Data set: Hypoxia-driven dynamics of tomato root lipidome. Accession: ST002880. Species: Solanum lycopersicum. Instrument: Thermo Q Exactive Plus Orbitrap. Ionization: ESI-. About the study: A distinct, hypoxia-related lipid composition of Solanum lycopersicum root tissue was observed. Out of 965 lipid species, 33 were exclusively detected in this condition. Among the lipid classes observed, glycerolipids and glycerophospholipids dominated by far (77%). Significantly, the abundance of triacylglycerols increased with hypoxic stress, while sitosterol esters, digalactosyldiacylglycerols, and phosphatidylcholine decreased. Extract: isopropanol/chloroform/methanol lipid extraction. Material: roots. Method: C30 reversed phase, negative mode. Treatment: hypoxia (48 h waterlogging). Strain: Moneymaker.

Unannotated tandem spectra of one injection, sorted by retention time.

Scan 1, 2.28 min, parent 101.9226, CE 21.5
99.9242 999
101.9225 333

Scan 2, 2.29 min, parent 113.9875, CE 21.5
68.9942 999
69.9974 762
70.9335 328
70.9377 158
97.9299 838
113.9875 181

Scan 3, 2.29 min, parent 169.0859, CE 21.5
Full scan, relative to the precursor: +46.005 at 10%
56.9375 64
71.0487 70
125.0957 999
134.8933 69
169.0861 275

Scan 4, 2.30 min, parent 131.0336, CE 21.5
87.0435 146
99.9243 712
113.9248 999

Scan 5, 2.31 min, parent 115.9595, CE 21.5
69.0756 721
99.9242 999

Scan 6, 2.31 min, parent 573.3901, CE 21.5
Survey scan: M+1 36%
55.0506 37
57.0420 64
69.0894 42
73.8754 36
288.2926 712
367.4518 40
431.7978 43
513.3690 999
525.9574 43

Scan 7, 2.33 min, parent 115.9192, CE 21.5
70.9761 18
99.9242 103
115.9192 999

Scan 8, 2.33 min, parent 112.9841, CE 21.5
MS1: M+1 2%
68.9942 999
112.9841 107

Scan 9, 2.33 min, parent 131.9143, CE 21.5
99.9242 153
100.9318 56
115.9193 999

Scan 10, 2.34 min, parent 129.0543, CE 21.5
85.0282 556
92.1107 420
99.9237 999
110.8909 498
129.0538 484

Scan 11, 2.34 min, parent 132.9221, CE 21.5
100.9321 83
115.9192 999
116.9195 33
132.9220 210

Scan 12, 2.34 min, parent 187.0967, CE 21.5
59.9634 39
96.9767 43
97.9297 128
98.9375 110
99.9243 120
113.9246 293
125.0958 468
142.9280 72
158.8915 63
187.0966 999

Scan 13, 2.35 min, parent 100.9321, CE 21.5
99.9242 366
100.8978 6
100.9245 418
100.9321 999

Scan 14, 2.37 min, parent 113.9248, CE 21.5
68.9941 150
69.0558 12
69.9974 115
97.9297 98
104.9290 12
113.9248 999

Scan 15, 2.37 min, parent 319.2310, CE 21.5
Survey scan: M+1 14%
54.0232 19
115.9342 16
118.0352 18
131.9915 19
319.2310 999

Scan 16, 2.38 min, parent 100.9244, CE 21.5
99.9242 365
100.8959 6
100.9245 444
100.9321 999

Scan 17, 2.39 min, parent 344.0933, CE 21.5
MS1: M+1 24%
99.9240 510
115.9192 367
135.9514 102
144.9224 263
149.9355 137
193.9265 106
299.0952 999

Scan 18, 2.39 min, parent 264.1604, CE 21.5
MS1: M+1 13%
71.2423 113
71.2461 84
84.4217 33
84.5967 38
170.4899 37
228.4649 32
264.1600 999

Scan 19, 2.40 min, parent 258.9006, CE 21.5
99.9242 44
200.8580 999

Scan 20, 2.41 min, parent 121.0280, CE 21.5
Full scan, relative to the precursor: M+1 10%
67.0995 23
108.8943 27
121.0280 999

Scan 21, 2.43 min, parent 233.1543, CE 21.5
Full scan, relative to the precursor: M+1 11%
70.0703 147
188.9419 18
210.0101 13
233.1543 999

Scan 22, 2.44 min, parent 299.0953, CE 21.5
89.8965 36
116.9271 119
143.1410 29
197.8561 55
199.8509 54
214.0211 31
299.0951 999

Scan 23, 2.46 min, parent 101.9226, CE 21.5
99.9243 999
101.9224 343

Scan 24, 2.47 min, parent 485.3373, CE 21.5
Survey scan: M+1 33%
288.2921 999
299.7845 32
342.3271 39
457.0242 33
485.3373 381

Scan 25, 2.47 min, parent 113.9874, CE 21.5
68.9942 999
69.9975 796
70.9324 168
70.9366 255
97.9298 816
113.9874 167

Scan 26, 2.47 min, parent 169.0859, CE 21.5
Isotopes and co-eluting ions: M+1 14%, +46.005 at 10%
60.8918 57
97.0096 53
125.0588 82
125.0957 999
169.0862 284

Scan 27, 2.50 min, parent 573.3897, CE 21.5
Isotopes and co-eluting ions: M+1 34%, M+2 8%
57.0422 52
288.2925 455
513.2903 29
513.3686 999

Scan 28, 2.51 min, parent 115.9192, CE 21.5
70.9743 12
70.9785 6
99.9242 93
115.9192 999

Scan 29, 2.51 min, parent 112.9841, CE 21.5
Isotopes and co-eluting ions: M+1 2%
68.9942 999
112.9841 109

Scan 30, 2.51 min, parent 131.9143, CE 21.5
99.9242 130
100.9321 47
115.9192 999

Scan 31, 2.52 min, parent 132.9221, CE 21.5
100.9321 76
115.9192 999
116.9194 40
132.9220 196

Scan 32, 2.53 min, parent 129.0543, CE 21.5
53.0209 547
77.9308 684
82.9513 504
99.9244 999
129.0545 686

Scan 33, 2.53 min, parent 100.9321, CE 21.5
99.9242 416
100.9245 445
100.9320 999
100.9629 5

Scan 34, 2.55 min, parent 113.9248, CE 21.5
68.9942 163
69.9975 143
76.0385 12
84.0796 11
97.9298 128
106.8940 13
113.9247 999

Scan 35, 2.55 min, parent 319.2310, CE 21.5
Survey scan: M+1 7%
55.2218 21
70.2177 76
70.2220 128
83.7098 21
97.2616 25
108.7707 24
115.7452 20
117.3933 22
137.8993 21
260.6197 21
272.8798 21
319.2312 999

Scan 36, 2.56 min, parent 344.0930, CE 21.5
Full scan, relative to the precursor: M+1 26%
99.9239 668
100.9320 167
115.9190 350
144.9218 502
149.9356 226
193.9261 189
294.6944 103
299.0960 999

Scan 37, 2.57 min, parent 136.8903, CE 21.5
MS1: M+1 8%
70.9166 83
70.9208 98
79.8897 29
93.0328 44
93.0443 45
99.9774 37
136.8904 999

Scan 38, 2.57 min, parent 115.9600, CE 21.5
69.8837 283
99.9242 999
100.9244 47

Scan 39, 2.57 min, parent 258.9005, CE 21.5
99.9241 40
200.8580 999

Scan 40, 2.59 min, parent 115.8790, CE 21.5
70.8788 101
99.9242 999

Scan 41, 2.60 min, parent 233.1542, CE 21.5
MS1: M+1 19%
70.0696 155
71.0673 15
74.9925 14
233.1541 999

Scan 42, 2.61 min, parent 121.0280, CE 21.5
64.8687 29
65.0276 28
68.7466 33
69.8108 436
74.3740 31
77.4411 29
97.2660 40
121.0281 999

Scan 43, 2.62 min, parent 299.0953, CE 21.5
59.0074 32
61.0453 31
83.0294 33
116.9269 157
199.8511 38
255.1045 40
299.0954 999

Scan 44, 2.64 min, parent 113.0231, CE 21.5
68.9942 999

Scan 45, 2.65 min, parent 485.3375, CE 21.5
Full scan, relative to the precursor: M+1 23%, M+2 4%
53.9274 40
70.9598 70
196.0368 39
214.0479 27
288.2924 999
485.3375 719

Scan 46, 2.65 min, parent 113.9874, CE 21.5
63.0636 68
68.9942 999
69.9976 940
97.9298 690
113.9875 172

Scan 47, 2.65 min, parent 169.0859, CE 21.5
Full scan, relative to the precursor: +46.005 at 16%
53.0763 48
62.5923 46
65.3229 54
71.2401 80
71.2454 167
71.2487 89
77.1491 53
94.3671 50
94.5034 54
125.0957 999
169.0856 301

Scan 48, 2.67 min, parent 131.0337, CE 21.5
85.0645 74
87.0435 195
98.9380 63
99.9241 507
113.9248 999
131.0332 117

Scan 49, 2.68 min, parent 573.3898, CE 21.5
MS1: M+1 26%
57.0422 56
69.9358 24
224.0686 20
288.2924 388
513.3684 999

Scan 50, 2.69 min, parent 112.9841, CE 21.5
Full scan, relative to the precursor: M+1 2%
68.9942 999
112.9841 97

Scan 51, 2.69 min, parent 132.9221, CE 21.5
100.9321 68
115.9192 999
116.9193 40
132.9220 206

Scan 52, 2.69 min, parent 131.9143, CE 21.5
99.9243 144
100.9323 56
115.9192 999

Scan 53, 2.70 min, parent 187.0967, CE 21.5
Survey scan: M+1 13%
89.0867 37
97.9298 129
98.9376 56
99.9244 100
104.0575 43
113.9251 278
115.9194 82
116.9273 42
125.0957 375
142.9280 80
158.9887 40
159.8934 62
187.0966 999

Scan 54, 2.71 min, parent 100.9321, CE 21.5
99.9242 420
100.8965 5
100.9245 502
100.9321 999

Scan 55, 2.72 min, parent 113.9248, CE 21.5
64.0123 12
68.9942 160
69.9976 173
97.9296 108
113.9248 999

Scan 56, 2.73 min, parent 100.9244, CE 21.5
83.9290 12
100.9245 999

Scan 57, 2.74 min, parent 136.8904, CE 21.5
93.0331 88
109.0072 45
136.8905 999

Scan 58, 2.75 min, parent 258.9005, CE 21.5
99.9241 44
200.8580 999

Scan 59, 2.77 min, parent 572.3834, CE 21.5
56.9304 75
60.9600 39
96.0323 48
119.1339 40
137.1213 51
173.1093 42
259.0839 53
287.2856 322
288.2921 75
295.3528 59
512.3626 999
513.3683 112
565.8057 42

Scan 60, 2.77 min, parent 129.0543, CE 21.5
69.9581 999
71.9306 84
97.9299 96
99.9240 211
